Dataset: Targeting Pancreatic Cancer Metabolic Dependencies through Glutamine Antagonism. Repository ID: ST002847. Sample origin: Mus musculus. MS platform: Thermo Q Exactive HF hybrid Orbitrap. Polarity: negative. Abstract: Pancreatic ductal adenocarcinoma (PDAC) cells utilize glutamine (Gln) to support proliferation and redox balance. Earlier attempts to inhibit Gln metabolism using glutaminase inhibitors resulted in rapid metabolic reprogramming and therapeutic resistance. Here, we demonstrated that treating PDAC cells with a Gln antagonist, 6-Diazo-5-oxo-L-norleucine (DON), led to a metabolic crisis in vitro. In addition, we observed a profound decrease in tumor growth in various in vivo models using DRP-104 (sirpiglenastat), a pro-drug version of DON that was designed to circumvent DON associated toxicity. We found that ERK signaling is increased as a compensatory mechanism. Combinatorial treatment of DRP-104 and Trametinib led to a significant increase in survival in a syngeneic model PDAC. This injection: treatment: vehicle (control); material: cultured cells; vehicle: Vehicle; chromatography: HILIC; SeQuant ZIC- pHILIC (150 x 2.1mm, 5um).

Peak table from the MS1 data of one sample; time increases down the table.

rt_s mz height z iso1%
138 786.5268 4.0e5 1 43
138 859.5309 3.7e5 1 48
138 819.5158 3.3e5 1 44
138 835.5310 1.9e5 1 55
138 479.2821 1.8e5 1 25
139 485.2816 1.5e6 1 25
139 365.3416 7.2e5 1 21
139 367.3570 6.6e5 1 25
139 833.5157 2.6e5 1 53
141 165.0398 1.3e6 - -
141 114.9350 1.1e6 - -
141 536.5034 1.1e6 - -
141 239.0589 8.3e5 - -
141 534.4875 6.9e5 1 34
141 337.3104 6.5e5 1 16
141 223.0276 6.5e5 - -
141 116.9331 4.4e5 - -
141 339.3259 3.7e5 1 18
141 313.0777 2.3e5 - -
146 336.3265 1.8e6 1 19
146 311.2946 5.1e5 1 22
146 889.5761 2.5e5 - -
146 417.3571 2.5e5 - -
146 287.2371 2.5e5 1 19
146 355.2844 2.3e5 1 25
148 307.2636 2.1e6 1 16
148 343.3208 1.4e6 1 18
148 646.6120 3.1e5 - -
148 293.1786 2.6e5 - -
148 333.2789 2.5e5 - -
148 722.5102 1.9e5 1 49
148 285.2213 1.8e5 - -
148 121.9722 1.8e5 - -
150 309.2794 4.2e6 1 15
150 305.2480 3.7e6 1 17
150 341.3054 3.1e6 1 14
150 339.1991 2.2e6 1 15
150 389.3261 5.3e5 - -
150 820.5686 5.3e5 1 39
150 331.2632 4.5e5 1 23
150 792.5364 4.3e5 1 40
150 846.5835 4.3e5 - -
150 818.5520 3.8e5 1 49
150 329.2476 3.7e5 1 17
150 537.5064 3.5e5 1 12
150 283.3518 3.5e5 - -
150 295.2633 2.8e5 - -
150 644.5962 2.3e5 1 55
152 281.2482 4.9e7 1 19
152 283.2636 2.9e7 1 20
152 311.1681 5.8e6 1 13
152 303.2324 5.6e6 1 16
152 325.1837 4.7e6 1 12
152 315.2899 4.0e6 - -
152 374.2441 3.5e6 - -
152 297.1522 2.3e6 1 12
152 255.1599 7.2e5 - -
152 327.2319 5.3e5 1 22
152 269.2478 5.1e5 - -
152 121.9937 3.0e5 - -
152 415.3415 2.6e5 1 29
153 265.1474 3.1e6 1 7
153 78.0651 2.0e5 - -
153 122.0163 2.0e5 - -
155 255.3050 8.9e5 1 18
155 281.3329 7.7e5 1 19
155 283.3489 4.4e5 1 17
155 78.0649 1.9e5 - -
155 253.2891 1.8e5 - -
157 255.2324 5.3e7 1 17
157 253.2169 1.1e7 1 16
157 279.2326 2.2e6 1 13
157 267.2322 5.7e5 1 15
157 375.2469 5.1e5 1 13
157 313.2739 2.9e5 - -
157 78.0878 2.1e5 - -
157 122.0165 2.0e5 - -
157 78.0765 1.9e5 - -
159 255.1580 8.5e5 1 17
159 305.1750 8.3e5 - -
159 524.2976 7.1e5 1 25
159 281.1620 7.0e5 - -
159 241.2164 4.8e5 1 16
159 283.1763 4.5e5 - -
159 621.3021 2.6e5 1 31
159 241.0713 2.4e5 - -
159 121.9921 2.4e5 - -
159 277.1436 2.4e5 - -
159 847.5870 2.2e5 - -
161 227.2010 6.8e6 1 10
161 248.0794 1.2e6 2 25
161 316.2928 5.4e5 - -
161 225.1851 4.6e5 1 16
161 297.2425 2.7e5 1 23
161 220.1459 2.3e5 - -
161 299.2581 1.9e5 - -
161 253.1437 1.9e5 - -
161 121.9709 1.9e5 - -
161 269.2116 1.9e5 - -
163 293.1755 1.1e7 1 14
